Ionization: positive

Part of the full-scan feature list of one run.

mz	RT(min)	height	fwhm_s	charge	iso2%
532.337	11.77	1.5e1	4	-	-
101.069	11.77	1.0e1	7	-	-
286.130	11.78	5.1e0	5	-	-
142.955	11.78	4.1e0	4	-	-
256.929	11.78	3.0e0	5	-	-
143.961	11.80	3.5e1	5	-	-
113.016	11.80	2.1e1	16	-	-
497.358	11.80	8.1e0	7	-	-
261.220	11.80	2.4e1	8	-	-
130.967	11.81	2.4e1	14	-	-
117.966	11.81	1.0e1	4	-	-
126.958	11.81	6.1e0	4	-	-
184.990	11.82	3.7e1	6	-	-
100.010	11.82	1.3e1	4	-	-
243.884	11.82	1.2e1	3	-	-
102.037	11.82	3.8e0	3	-	-
337.277	11.84	2.1e1	3	-	-
109.523	11.84	3.0e0	6	-	-
433.240	11.85	1.6e1	11	-	-
455.226	11.85	7.1e0	4	-	-
101.505	11.86	7.1e0	14	-	-
153.986	11.86	7.1e0	7	-	-
102.085	11.86	4.1e0	4	-	-
529.418	11.87	7.1e0	4	-	-
145.925	11.87	7.1e0	4	-	-
117.933	11.87	4.1e0	4	-	-
242.894	11.87	4.1e0	8	-	-
143.959	11.88	2.9e1	9	-	-
128.955	11.89	2.5e1	10	-	-
279.235	11.89	2.4e1	4	-	-
108.961	11.89	3.0e0	4	-	-
496.333	11.90	1.5e1	4	-	-
469.395	11.90	6.1e0	5	-	-
523.275	11.91	1.1e1	4	-	-
353.284	11.91	4.1e0	3	-	-
196.002	11.91	4.1e0	3	-	-
241.886	11.91	2.2e1	8	-	-
341.914	11.91	3.0e0	4	-	-
313.240	11.92	2.6e1	6	-	-
165.987	11.92	1.1e1	6	-	-
102.506	11.92	6.1e0	2	-	-
484.384	11.93	3.5e1	12	-	-
445.312	11.93	3.4e1	11	-	-
124.962	11.93	1.3e1	4	-	-
100.013	11.93	1.3e1	3	-	-
137.964	11.93	1.2e1	6	-	-
114.975	11.93	6.1e0	5	-	-
209.003	11.93	3.4e0	4	-	-
145.954	11.94	1.9e1	4	-	-
381.330	11.94	1.4e1	3	-	-
158.008	11.94	1.2e1	6	-	-
489.341	11.95	2.3e1	6	-	-
379.313	11.96	3.8e1	8	-	-
498.416	11.96	1.3e1	7	-	-
459.312	11.96	1.0e1	5	-	-
350.169	11.96	3.0e0	3	-	-
223.992	11.97	1.5e1	6	-	-
102.507	11.97	6.1e0	4	-	-
366.327	11.97	3.8e1	7	-	-
573.434	11.97	4.1e0	4	-	-
112.211	11.97	3.0e0	4	-	-
115.966	11.98	3.0e1	39	-	-
291.255	11.98	1.7e1	9	-	-
107.070	11.98	2.0e0	5	-	-
140.997	11.99	2.1e1	8	-	-
130.965	11.99	1.6e1	4	-	-
274.865	11.99	8.1e0	4	-	-
327.254	11.99	8.1e0	4	-	-
101.510	11.99	7.1e0	6	-	-
110.522	11.99	6.1e0	6	-	-
528.410	12.00	1.0e1	7	-	-
242.893	12.00	4.1e0	5	-	-
579.296	12.01	3.7e1	5	-	-
371.276	12.02	1.7e1	5	-	-
337.271	12.02	1.4e1	7	-	-
100.957	12.02	7.1e0	4	-	-
396.332	12.02	2.4e1	5	-	-
182.975	12.03	2.4e1	5	-	-
165.987	12.03	1.4e1	4	-	-
518.332	12.03	9.1e0	3	-	-
178.998	12.04	7.7e0	2	-	-
163.981	12.04	7.1e0	6	-	-
151.983	12.04	6.1e0	3	-	-
107.070	12.04	2.0e0	5	-	-
114.014	12.05	6.1e0	8	-	-
137.967	12.06	1.4e1	3	-	-
489.162	12.06	6.1e0	5	-	-
166.978	12.06	4.1e0	3	-	-
357.262	12.07	3.0e1	3	-	-
243.882	12.07	1.2e1	5	-	-
111.114	12.07	3.0e0	5	-	-
144.983	12.08	1.1e1	4	-	-
475.212	12.08	3.0e0	2	-	-
184.983	12.08	3.8e1	13	-	-
140.964	12.08	1.1e1	5	-	-
349.151	12.08	3.0e0	4	-	-
130.004	12.09	7.1e0	4	-	-
223.991	12.10	1.9e1	6	-	-
480.294	12.10	5.1e0	4	-	-
129.962	12.10	3.0e0	3	-	-
